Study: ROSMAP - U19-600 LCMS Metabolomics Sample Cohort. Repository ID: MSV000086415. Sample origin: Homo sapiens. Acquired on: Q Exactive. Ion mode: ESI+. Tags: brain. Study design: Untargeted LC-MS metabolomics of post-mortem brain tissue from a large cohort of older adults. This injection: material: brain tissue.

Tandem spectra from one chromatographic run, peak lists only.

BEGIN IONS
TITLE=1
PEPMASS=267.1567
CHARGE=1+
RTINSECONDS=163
70.0659 12
81.0706 8
91.8880 7
99.0445 10
149.0959 11
168.1348 8
189.1274 7
250.1430 8
267.1564 100
END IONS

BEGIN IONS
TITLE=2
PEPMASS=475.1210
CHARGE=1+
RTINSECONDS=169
62.8876 6
83.0181 5
86.0971 6
91.8884 13
104.8623 6
118.0530 7
124.8936 6
133.0862 10
142.9031 6
162.0286 14
167.1437 6
219.7969 8
452.9078 8
475.1207 100
END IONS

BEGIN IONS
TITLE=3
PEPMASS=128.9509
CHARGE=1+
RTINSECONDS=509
77.9993 11
84.0450 3
86.0069 7
87.0046 100
96.0097 10
97.0080 2
111.9686 4
112.9671 2
113.9639 71
END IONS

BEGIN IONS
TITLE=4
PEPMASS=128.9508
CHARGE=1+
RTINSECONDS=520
77.9993 11
84.0450 3
86.0069 5
87.0046 100
96.0097 10
97.0080 3
111.9686 5
113.9639 73
END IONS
